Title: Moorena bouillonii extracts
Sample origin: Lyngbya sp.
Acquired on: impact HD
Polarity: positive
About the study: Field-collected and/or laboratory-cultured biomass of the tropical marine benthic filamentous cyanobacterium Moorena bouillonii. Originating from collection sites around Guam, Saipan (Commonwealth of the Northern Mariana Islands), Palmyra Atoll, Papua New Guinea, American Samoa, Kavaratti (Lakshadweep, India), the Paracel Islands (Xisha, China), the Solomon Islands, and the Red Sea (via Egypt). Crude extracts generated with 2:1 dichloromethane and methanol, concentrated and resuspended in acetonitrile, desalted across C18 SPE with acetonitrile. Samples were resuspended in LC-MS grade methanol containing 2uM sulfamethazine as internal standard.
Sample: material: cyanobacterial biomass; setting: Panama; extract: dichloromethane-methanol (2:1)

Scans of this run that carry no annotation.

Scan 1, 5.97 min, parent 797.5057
567.3129 <100> 695.4357 <99> 495.2885 <76> 711.4302 <69> 413.2068 <49> 696.4377 <49> 623.3779 <34> 712.4338 <34> 667.4127 <33> 568.3161 <29> 487.3702 <28> 751.4995 <25> 301.0759 <24> 457.1981 <24> 373.1014 <23> 795.5267 <23> 666.4352 <22> 637.3940 <22> 485.2296 <21> 554.3090 <21> 609.3611 <20> 496.2920 <19>

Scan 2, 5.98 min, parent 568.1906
237.0639 <100> 299.0490 <68> 355.0617 <52> 223.0461 <28> 284.9979 <28> 238.0641 <23> 225.0261 <19> 300.0511 <17> 281.0388 <15> 356.0624 <14> 301.0464 <13> 359.0184 <13> 167.0339 <11> 149.0224 <10> 239.0639 <9> 266.9845 <9> 357.0593 <9> 371.0941 <8> 282.0386 <8> 344.9674 <8> 285.9983 <7> 415.0287 <7>

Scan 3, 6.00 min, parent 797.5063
495.2888 <100> 695.4353 <99> 567.3115 <90> 711.4308 <60> 667.4113 <48> 413.2095 <46> 623.3802 <36> 696.4382 <33> 609.3630 <32> 568.3163 <31> 751.4949 <30> 457.1992 <29> 683.3979 <28> 712.4327 <28> 496.2923 <26> 637.3945 <25> 185.0216 <25> 651.4056 <24> 385.1740 <24> 554.3034 <23> 301.0790 <22> 666.4331 <19>

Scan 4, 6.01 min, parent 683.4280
355.0826 <100> 405.1219 <75> 309.0746 <46> 356.0866 <33> 327.0879 <32> 406.1233 <16> 387.1095 <14> 403.1049 <14> 311.0923 <12> 310.0801 <12> 337.0732 <11> 345.0982 <10> 328.0904 <9> 385.0950 <9> 281.0833 <7> 373.0933 <6> 297.0751 <5> 283.0949 <5> 313.1126 <5> 357.0848 <4> 681.4538 <4> 317.1085 <4>

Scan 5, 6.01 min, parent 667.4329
329.1041 <100> 357.0992 <84> 389.1270 <72> 311.0909 <18> 330.1062 <18> 358.1031 <17> 390.1298 <13> 283.0952 <11> 313.1102 <9> 312.0956 <6> 295.0973 <6> 273.1101 <5> 339.0894 <5> 371.1119 <5> 97.0712 <4> 311.2823 <4> 255.1001 <4> 284.0959 <3>

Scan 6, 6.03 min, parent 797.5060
567.3110 <100> 695.4367 <85> 495.2888 <75> 711.4297 <69> 667.4092 <46> 413.2092 <38> 568.3147 <34> 696.4388 <32> 623.3750 <32> 301.0775 <29> 457.2008 <29> 487.3717 <27> 609.3591 <25> 554.3044 <24> 651.4074 <24> 496.2913 <23> 666.4286 <22> 683.3962 <21> 712.4337 <21> 637.3916 <21> 751.4960 <21> 668.4089 <20>

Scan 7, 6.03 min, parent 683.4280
355.0834 <100> 405.1228 <66> 309.0758 <35> 327.0867 <29> 356.0877 <23> 406.1269 <14> 387.1113 <14> 337.0712 <13> 311.0891 <11> 310.0818 <7> 345.0985 <7> 328.0877 <6> 357.0903 <5> 299.0927 <5> 403.1048 <5> 407.1294 <4> 281.0791 <3> 388.1107 <3> 385.0933 <3>

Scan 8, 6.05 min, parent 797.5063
567.3126 <100> 495.2897 <94> 695.4341 <93> 711.4305 <61> 667.4111 <57> 413.2076 <50> 683.3984 <35> 568.3146 <35> 301.0776 <31> 623.3779 <30> 496.2935 <30> 457.1999 <30> 554.3027 <28> 373.1028 <27> 696.4412 <26> 666.4307 <26> 651.4127 <25> 751.5034 <23> 712.4337 <23> 609.3618 <22> 487.3715 <22> 668.4139 <20>

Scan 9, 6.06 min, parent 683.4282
355.0837 <100> 405.1229 <55> 309.0766 <40> 327.0887 <31> 356.0883 <20> 387.1116 <15> 337.0713 <14> 406.1284 <13> 311.0901 <10> 345.0989 <10> 373.0950 <8> 310.0845 <7> 299.0882 <6> 328.0891 <6> 357.0921 <5> 283.0948 <5> 369.0976 <4> 388.1115 <4> 403.1091 <4> 281.0784 <4> 300.0961 <4>

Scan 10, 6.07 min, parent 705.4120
427.1053 <100> 428.1061 <32> 409.0959 <9> 481.2688 <7> 208.0415 <7> 184.8658 <6> 425.0959 <6> 311.2478 <5> 467.2552 <5> 297.2369 <5>

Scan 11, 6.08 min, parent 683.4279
355.0827 <100> 405.1226 <64> 309.0755 <43> 327.0872 <31> 406.1275 <21> 356.0872 <21> 337.0701 <14> 387.1103 <14> 311.0908 <14> 403.1046 <12> 345.1019 <11> 310.0791 <7> 371.0794 <7> 281.0795 <6> 683.4346 <6> 208.0402 <5> 299.0929 <4> 328.0907 <4> 346.1021 <4> 111.0864 <4> 312.0931 <4> 297.0712 <4>

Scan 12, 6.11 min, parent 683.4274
355.0829 <100> 309.0754 <54> 405.1229 <52> 327.0871 <29> 356.0874 <22> 387.1105 <16> 406.1253 <14> 311.0909 <12> 337.0719 <12> 345.0952 <8> 328.0901 <7> 310.0808 <6> 373.0971 <6> 281.0807 <6> 346.0971 <5> 357.0883 <4> 403.1105 <4> 341.1035 <4> 409.0931 <3>

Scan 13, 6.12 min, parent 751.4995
751.4977 <100> 495.2890 <68> 496.2928 <18> 467.2601 <6> 471.1294 <4> 311.2510 <3> 374.1013 <3> 439.1139 <3> 420.1069 <3> 312.2511 <3> 443.1007 <3> 497.2946 <2>

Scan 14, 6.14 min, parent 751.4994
751.5007 <100> 495.2904 <54> 496.2939 <14> 467.2562 <5> 497.2990 <5> 311.2466 <3> 237.2053 <2> 473.3116 <2>

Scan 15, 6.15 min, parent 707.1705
707.1706 <100> 357.0607 <19> 299.0507 <10> 356.0612 <9> 355.0607 <9> 300.0478 <7> 361.0197 <6> 223.0474 <6> 358.0584 <6> 284.9963 <6> 286.9933 <5> 427.1049 <5> 360.0243 <5> 359.0196 <5> 301.0488 <5> 225.0292 <4> 373.0930 <4> 73.0137 <4> 509.3035 <4> 431.0837 <3> 149.0223 <3> 371.1013 <3>

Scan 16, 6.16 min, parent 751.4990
751.4987 <100> 495.2906 <70> 496.2942 <20> 311.2472 <5> 467.2577 <5> 497.2957 <3>

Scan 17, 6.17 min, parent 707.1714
707.1696 <100> 357.0591 <16> 361.0197 <10> 355.0614 <9> 356.0601 <9> 284.9957 <6> 301.0483 <6> 373.0918 <6> 299.0513 <5> 223.0484 <5> 224.0499 <4> 360.0164 <4> 359.0171 <4> 225.0406 <3> 358.0580 <3> 297.0701 <3> 431.0833 <3> 430.0871 <3> 300.0512 <3> 509.3105 <3> 429.0823 <3> 266.9862 <2>

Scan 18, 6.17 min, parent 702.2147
355.0606 <100> 299.0500 <48> 223.0464 <44> 359.0193 <44> 356.0603 <30> 284.9979 <30> 371.0917 <28> 357.0588 <20> 300.0528 <19> 429.0826 <19> 430.0863 <13> 225.0266 <13> 281.0400 <11> 297.0709 <11> 372.0947 <11> 360.0235 <11> 167.0340 <9> 431.0803 <8> 341.0070 <8> 149.0200 <8> 389.0907 <7> 73.0137 <7>

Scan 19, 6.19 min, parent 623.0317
623.0319 <100> 540.0043 <94> 477.9857 <36> 558.0146 <31> 393.9636 <24> 475.9902 <23> 455.9828 <19> 413.9711 <14> 331.9448 <11> 415.9668 <11> 541.0070 <10> 351.9506 <8> 289.9298 <7> 457.9779 <6> 353.9467 <5> 269.9242 <5> 373.9572 <5> 290.9146 <4> 287.9343 <4> 395.9590 <4> 333.9397 <4> 329.9477 <4>

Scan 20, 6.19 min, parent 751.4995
751.5001 <100> 495.2891 <68> 496.2929 <23> 467.2590 <8> 311.2487 <6> 475.1259 <4> 497.2947 <3> 468.2623 <3> 312.2517 <2>

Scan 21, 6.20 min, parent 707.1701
707.1702 <100> 357.0582 <11> 355.0607 <9> 299.0520 <9> 356.0631 <8> 223.0466 <6> 361.0177 <6> 301.0480 <5> 224.0475 <5> 431.0770 <5> 286.9935 <5> 225.0429 <5> 373.0947 <5> 300.0520 <4> 359.0211 <4> 284.9954 <3> 358.0592 <3> 360.0195 <3> 371.0920 <2> 285.9991 <2> 343.0035 <2> 429.0832 <2>

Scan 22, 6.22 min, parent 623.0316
623.0315 <100> 540.0038 <88> 477.9854 <34> 558.0151 <28> 393.9640 <22> 475.9902 <20> 455.9820 <17> 413.9707 <12> 415.9666 <12> 541.0074 <9> 331.9436 <9> 351.9507 <7> 289.9312 <6> 457.9781 <5> 395.9588 <4> 269.9228 <4> 478.9823 <4> 329.9488 <4> 290.9163 <4> 353.9468 <3>

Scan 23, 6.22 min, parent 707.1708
707.1703 <100> 357.0587 <12> 355.0604 <12> 356.0591 <10> 361.0174 <8> 299.0511 <8> 301.0477 <7> 223.0460 <6> 359.0208 <6> 360.0214 <6> 300.0473 <5> 224.0476 <4> 286.9929 <4> 225.0405 <4> 373.0923 <4> 431.0815 <4> 358.0592 <4> 284.9961 <3> 285.9998 <3> 167.0320 <3> 429.0841 <3> 371.0905 <2>

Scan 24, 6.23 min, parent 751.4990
751.4988 <100> 495.2903 <60> 496.2924 <16> 467.2571 <7> 311.2454 <4> 748.5074 <4> 497.2939 <3> 243.0704 <3> 749.5030 <2> 441.2913 <2> 475.1287 <2> 312.2501 <2>

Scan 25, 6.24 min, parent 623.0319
623.0318 <100> 540.0036 <93> 477.9846 <36> 558.0150 <30> 393.9634 <24> 475.9889 <21> 455.9821 <19> 413.9704 <14> 415.9664 <13> 331.9441 <12> 541.0051 <9> 351.9521 <8> 457.9783 <7> 289.9310 <6> 353.9457 <5> 269.9229 <4> 290.9167 <4> 395.9593 <4> 329.9472 <4> 291.9263 <4> 559.0155 <4> 373.9580 <4>

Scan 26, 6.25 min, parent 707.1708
707.1717 <100> 357.0607 <17> 355.0629 <10> 356.0634 <9> 299.0509 <8> 301.0481 <7> 223.0477 <7> 359.0184 <5> 224.0474 <5> 284.9969 <5> 225.0442 <5> 361.0212 <5> 286.9949 <4> 360.0194 <4> 431.0832 <4> 358.0593 <3> 373.0908 <3> 359.0550 <3> 281.0373 <3> 283.0342 <2> 302.0580 <2> 300.0495 <2>

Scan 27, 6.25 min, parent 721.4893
721.4883 <100> 495.2876 <14> 467.2562 <9> 496.2913 <4> 468.2585 <2> 311.2474 <2> 283.2144 <1> 243.0683 <1> 497.2940 <1> 441.1182 <1> 203.0356 <1> 284.2206 <1> 559.4314 <1> 473.3036 <1> 443.1377 <1> 237.2053 <1> 312.2498 <1>

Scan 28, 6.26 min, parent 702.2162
355.0604 <100> 299.0491 <54> 223.0470 <48> 359.0197 <46> 356.0604 <41> 311.2470 <38> 283.2132 <37> 284.9958 <31> 371.0927 <28> 429.0824 <26> 225.0262 <23> 357.0574 <22> 360.0199 <20> 519.4355 <19> 341.0089 <15> 430.0833 <15> 281.0384 <15> 300.0505 <12> 520.4478 <12> 297.0724 <10> 312.2505 <10> 224.0474 <9>

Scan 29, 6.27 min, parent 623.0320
623.0314 <100> 540.0038 <94> 477.9847 <37> 558.0153 <31> 393.9632 <22> 475.9890 <20> 455.9834 <19> 415.9662 <16> 413.9699 <14> 331.9435 <12> 541.0076 <11> 289.9303 <7> 351.9513 <6> 457.9788 <6> 353.9471 <5> 290.9150 <4> 269.9235 <4> 287.9354 <4> 311.9374 <4> 333.9399 <4> 478.9820 <4> 291.9256 <4>

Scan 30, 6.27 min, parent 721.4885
721.4885 <100> 495.2892 <15> 467.2577 <8> 496.2929 <5> 468.2602 <2> 311.2490 <2> 441.1205 <1> 237.2051 <1> 283.2134 <1> 497.2996 <1> 312.2501 <1> 243.0693 <1> 445.2766 <1> 469.2621 <1>

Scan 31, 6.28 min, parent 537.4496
311.2469 <100> 283.2138 <83> 519.4365 <41> 135.0912 <25> 312.2504 <20> 121.0738 <20> 284.2169 <19> 520.4440 <15> 109.0736 <14> 97.0709 <13> 95.0547 <12> 149.1081 <12> 191.1602 <11> 93.0395 <10> 219.1940 <10> 237.2064 <10> 537.4476 <9> 81.0370 <9> 445.3965 <7> 139.0861 <7> 209.1732 <6> 107.0567 <6>

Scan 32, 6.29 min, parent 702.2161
311.2473 <100> 283.2148 <99> 519.4382 <48> 355.0622 <23> 312.2498 <23> 520.4412 <19> 284.2166 <17> 223.0457 <16> 359.0195 <13> 299.0502 <12> 284.9975 <10> 429.0836 <9> 356.0626 <9> 237.2034 <8> 135.0926 <8> 371.0900 <7> 300.0517 <6> 357.0601 <6> 521.4541 <6> 297.0702 <6> 361.0159 <5> 266.9864 <5>

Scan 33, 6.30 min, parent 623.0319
623.0312 <100> 540.0042 <94> 477.9855 <34> 558.0146 <31> 393.9640 <23> 475.9898 <20> 455.9823 <18> 413.9701 <14> 415.9659 <12> 331.9438 <11> 541.0062 <10> 351.9507 <9> 457.9786 <7> 289.9313 <6> 269.9229 <5> 395.9596 <5> 353.9483 <4> 311.9374 <4> 291.9265 <4> 290.9136 <4> 559.0198 <4> 125.9651 <4>

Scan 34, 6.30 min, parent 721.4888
721.4877 <100> 495.2892 <17> 467.2572 <9> 496.2918 <5> 468.2604 <3> 311.2481 <2> 283.2140 <2> 441.1224 <2> 237.2065 <1> 497.2922 <1> 312.2510 <1> 284.2178 <1> 243.0682 <1> 185.0225 <1>

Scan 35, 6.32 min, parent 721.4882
721.4880 <100> 495.2892 <19> 467.2569 <10> 496.2934 <5> 311.2470 <3> 468.2609 <2> 441.1217 <2> 283.2148 <2> 497.2955 <1> 243.0689 <1> 473.3080 <1> 185.0213 <1> 312.2536 <1> 237.2058 <1> 127.0129 <1> 469.2651 <1> 203.0333 <1>

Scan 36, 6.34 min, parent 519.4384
519.4349 <100> 121.0740 <40> 109.0721 <24> 135.0901 <23> 149.1085 <22> 95.0558 <21> 123.0904 <14> 237.2041 <12> 517.4172 <11> 111.0889 <11> 107.0576 <9> 209.1735 <9> 517.3863 <8> 81.0364 <7> 91.0233 <7> 83.0550 <7> 137.1042 <6> 163.0881 <6> 97.0709 <6> 177.1434 <5> 404.2065 <5> 69.0365 <5>

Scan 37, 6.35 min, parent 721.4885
721.4877 <100> 495.2897 <18> 467.2568 <9> 496.2941 <5> 441.1224 <4> 468.2611 <3> 311.2470 <2> 283.2124 <2> 237.2055 <1> 442.1214 <1> 473.3065 <1> 243.0695 <1> 185.0217 <1> 91.0079 <1> 497.2950 <1> 312.2508 <1> 409.0925 <1> 284.2179 <1> 127.0125 <1>

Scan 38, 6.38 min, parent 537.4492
311.2472 <100> 283.2147 <73> 519.4395 <36> 121.0743 <22> 312.2495 <20> 135.0918 <18> 284.2181 <15> 95.0553 <14> 237.2052 <12> 149.1087 <11> 109.0728 <10> 209.1716 <10> 97.0717 <10> 191.1593 <9> 520.4423 <9> 123.0901 <8> 219.1940 <8> 83.0539 <7> 537.4504 <6> 107.0572 <6> 81.0377 <6> 111.0895 <5>

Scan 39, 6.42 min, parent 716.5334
495.2909 <100> 311.2464 <97> 283.2142 <89> 441.1221 <75> 519.4360 <70> 467.2570 <56> 403.1070 <37> 312.2531 <24> 409.0956 <20> 284.2180 <20> 520.4410 <18> 404.1105 <16> 442.1282 <13> 417.1230 <12> 435.1339 <12> 375.1095 <9> 209.1705 <8> 357.0984 <8> 95.0554 <7> 219.1919 <7> 137.1082 <7> 385.0919 <6>

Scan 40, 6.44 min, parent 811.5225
681.4193 <100> 509.3065 <72> 697.4151 <63> 301.0773 <39> 581.3269 <38> 385.1757 <34> 637.3959 <28> 809.5403 <24> 373.1042 <23> 568.3229 <22> 765.5099 <21> 510.3082 <21> 429.1703 <21> 682.4272 <19> 698.4194 <19> 653.4246 <19> 389.2578 <18> 638.3961 <18> 201.0186 <16> 511.2469 <13> 766.5178 <13> 600.3125 <13>

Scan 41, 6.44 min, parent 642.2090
355.0605 <100> 237.0635 <84> 299.0497 <51> 356.0634 <42> 284.9967 <37> 223.0458 <31> 238.0651 <26> 325.2655 <24> 359.0214 <22> 300.0503 <19> 281.0421 <18> 225.0259 <18> 357.0584 <15> 371.0908 <14> 341.0064 <14> 360.0179 <14> 266.9855 <12> 429.0828 <12> 311.2455 <11> 239.0747 <9> 73.0130 <9> 285.9960 <9>

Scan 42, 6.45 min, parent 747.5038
747.5065 <100> 467.2548 <10> 495.2868 <10> 311.2489 <9> 493.2693 <5> 496.2998 <4> 469.1217 <4> 744.7457 <4> 494.2788 <3> 237.2080 <3> 745.5576 <3> 297.2297 <2> 521.3104 <2> 664.0355 <2> 625.6581 <2> 466.1499 <2> 353.2581 <2> 298.2383 <2> 405.0855 <2> 468.2580 <2> 111.0898 <2> 435.1343 <2>

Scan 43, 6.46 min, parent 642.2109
355.0598 <100> 237.0629 <83> 299.0501 <41> 284.9962 <32> 356.0608 <30> 359.0203 <26> 223.0468 <25> 357.0600 <18> 238.0649 <16> 225.0262 <13> 371.0948 <12> 281.0390 <12> 341.0092 <11> 300.0522 <11> 266.9857 <11> 239.0633 <10> 360.0201 <9> 429.0817 <9> 373.0757 <9> 167.0346 <8> 325.2628 <8> 372.0937 <8>

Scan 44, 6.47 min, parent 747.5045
747.5040 <100> 311.2473 <14> 495.2892 <14> 493.2708 <11> 467.2573 <8> 496.2923 <6> 312.2555 <6> 325.2649 <4> 744.7360 <4> 403.1089 <3> 745.7299 <3> 105.0410 <3> 203.0352 <3> 316.0918 <3> 284.8004 <2> 137.1083 <2> 116.0252 <2> 466.1574 <2> 494.2742 <2> 521.3085 <2> 435.1342 <2>

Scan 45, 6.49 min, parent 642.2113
355.0603 <100> 237.0635 <91> 299.0499 <51> 356.0614 <41> 284.9968 <36> 359.0190 <30> 223.0471 <23> 238.0646 <19> 225.0262 <19> 357.0594 <18> 371.0927 <16> 300.0501 <16> 266.9857 <15> 285.9971 <14> 281.0374 <12> 360.0214 <10> 167.0342 <9> 239.0762 <8> 301.0487 <8> 73.0134 <8> 429.0821 <8> 373.0797 <8>

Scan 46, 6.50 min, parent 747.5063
747.5057 <100> 311.2453 <27> 467.2514 <8> 495.2895 <7> 312.2460 <6> 493.2764 <6> 325.2635 <4> 326.2668 <3> 283.2123 <3> 496.2880 <3> 95.0566 <3> 522.2909 <3> 745.7390 <3> 297.2289 <3> 184.8692 <2> 523.2782 <2> 625.6616 <2> 403.1082 <2> 744.7347 <2> 237.2021 <2> 284.8011 <2> 437.1452 <2>

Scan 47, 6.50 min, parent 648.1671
648.1689 <100> 358.0587 <26> 237.0624 <23> 239.0619 <23> 301.0463 <21> 357.0591 <20> 356.0612 <16> 299.0504 <16> 359.0562 <13> 361.0181 <13> 355.0612 <13> 287.0002 <12> 284.9968 <11> 300.0496 <10> 373.0912 <9> 432.0861 <9> 302.0488 <8> 224.0468 <8> 238.0622 <8> 240.0598 <8> 227.0244 <8> 362.0189 <7>

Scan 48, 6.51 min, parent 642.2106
355.0611 <100> 237.0635 <75> 299.0500 <47> 284.9970 <38> 356.0613 <33> 223.0469 <24> 359.0195 <21> 357.0590 <20> 238.0645 <18> 225.0261 <17> 371.0921 <16> 300.0499 <12> 266.9852 <11> 281.0365 <10> 301.0486 <9> 429.0819 <9> 341.0091 <8> 372.0944 <8> 285.9970 <8> 360.0198 <8> 167.0342 <7> 239.0631 <7>

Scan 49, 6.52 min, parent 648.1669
648.1683 <100> 357.0568 <20> 358.0585 <18> 356.0631 <16> 237.0651 <15> 239.0620 <13> 301.0453 <11> 300.0506 <9> 238.0620 <9> 359.0580 <8> 355.0595 <7> 223.0472 <7> 286.9937 <7> 268.2488 <7> 299.0512 <7> 372.0942 <6> 360.0209 <5> 302.0444 <5> 374.0949 <5> 284.9967 <5> 225.0282 <4> 361.0185 <4>

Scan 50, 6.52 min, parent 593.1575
355.0610 <100> 284.9973 <82> 239.0801 <51> 299.0502 <41> 266.9845 <31> 356.0612 <31> 221.0667 <28> 357.0572 <27> 285.9964 <24> 149.0200 <24> 400.9755 <22> 73.0135 <17> 210.1328 <17> 418.9870 <16> 240.0820 <15> 167.0331 <15> 419.9888 <12> 147.0415 <12> 268.9626 <11> 281.0365 <10> 344.9673 <10> 267.9868 <9>

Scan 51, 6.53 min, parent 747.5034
747.5070 <100> 311.2457 <27> 495.2874 <11> 325.2624 <11> 493.2761 <8> 467.2654 <7> 326.2665 <6> 744.7420 <4> 664.0433 <4> 312.2544 <3> 284.8036 <3> 496.2878 <3> 471.1351 <3> 327.2695 <2> 309.2309 <2> 237.2055 <2> 297.2302 <2> 122.0686 <2> 173.0561 <2> 184.8691 <2> 284.2056 <2> 285.2351 <2>

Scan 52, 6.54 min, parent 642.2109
355.0602 <100> 237.0635 <91> 299.0501 <56> 284.9977 <40> 356.0608 <38> 223.0469 <30> 359.0176 <28> 357.0588 <19> 371.0921 <16> 238.0637 <15> 281.0378 <15> 225.0271 <14> 300.0520 <14> 266.9853 <13> 239.0681 <11> 285.9981 <10> 301.0491 <10> 341.0081 <10> 73.0132 <8> 360.0197 <8> 429.0836 <8> 286.9946 <7>

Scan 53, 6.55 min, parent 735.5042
735.5054 <100> 509.3059 <6> 495.2945 <5> 481.2698 <5> 510.3111 <4> 467.2594 <4> 496.3093 <1> 311.2486 <1> 312.2517 <1> 111.0887 <1> 243.0654 <1> 482.2879 <1> 283.2192 <1> 237.2033 <1> 676.4171 <1> 733.6725 <1> 732.7433 <1>

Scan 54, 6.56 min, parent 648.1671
648.1677 <100> 357.0602 <31> 358.0608 <24> 237.0638 <22> 238.0655 <20> 239.0609 <17> 356.0622 <16> 301.0497 <12> 286.9932 <12> 223.0477 <10> 359.0590 <10> 240.0586 <10> 361.0178 <9> 299.0493 <9> 300.0500 <9> 268.9856 <9> 362.0171 <8> 284.0374 <8> 284.9970 <7> 355.0688 <7> 374.0892 <7> 268.2463 <6>

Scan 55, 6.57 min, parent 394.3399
394.3398 <100> 134.0713 <16> 322.2430 <5> 323.2485 <4> 135.0746 <1> 324.2541 <1> 251.1513 <1>

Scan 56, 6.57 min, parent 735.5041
735.5045 <100> 509.3058 <8> 481.2725 <7> 495.2876 <6> 467.2609 <4> 510.3106 <3> 312.2511 <2> 311.2469 <2> 496.2967 <2> 325.2634 <1> 482.2793 <1> 497.2931 <1> 487.3311 <1> 297.2383 <1> 185.0213 <1> 167.1199 <1> 284.8004 <1> 511.3108 <1> 468.2649 <1> 283.2164 <1> 127.0105 <1> 251.2199 <1>

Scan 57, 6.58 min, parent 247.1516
124.0603 <100> 148.0634 <31> 165.0886 <12> 125.0640 <9> 107.0324 <8> 186.0912 <5>

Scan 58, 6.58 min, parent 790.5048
462.1616 <100> 512.1993 <63> 463.1655 <29> 513.2032 <22> 735.5090 <14> 511.1927 <13> 351.1515 <9> 311.2491 <9> 452.1784 <9> 444.1456 <8> 190.8823 <7> 510.1837 <7> 464.1791 <7> 736.5025 <6> 284.8022 <5> 379.1396 <5> 287.1261 <5> 453.1768 <5> 514.2028 <5> 494.1833 <4> 416.1509 <4> 343.1151 <4>

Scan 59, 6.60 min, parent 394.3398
394.3400 <100> 134.0715 <15> 322.2424 <6> 323.2482 <4> 135.0748 <2> 324.2515 <1>

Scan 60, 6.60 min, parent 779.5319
779.5317 <100> 495.2892 <65> 496.2937 <17> 311.2484 <5> 497.2951 <2> 312.2515 <2>

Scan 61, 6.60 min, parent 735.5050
735.5042 <100> 509.3061 <11> 467.2562 <6> 311.2488 <3> 481.2764 <3> 495.2903 <3> 510.3101 <3> 325.2654 <2> 468.2625 <1> 312.2495 <1> 283.2136 <1> 511.3087 <1> 496.2918 <1> 482.2709 <1> 488.3283 <1> 243.0662 <1> 135.0911 <1> 91.0097 <1> 313.2616 <1> 487.3262 <1>

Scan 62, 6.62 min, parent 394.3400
394.3398 <100> 134.0714 <15> 322.2425 <5> 323.2492 <3> 135.0743 <1> 324.2537 <1>

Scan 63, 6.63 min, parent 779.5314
779.5316 <100> 495.2895 <64> 496.2930 <17> 311.2474 <3> 497.2956 <3> 312.2507 <2>
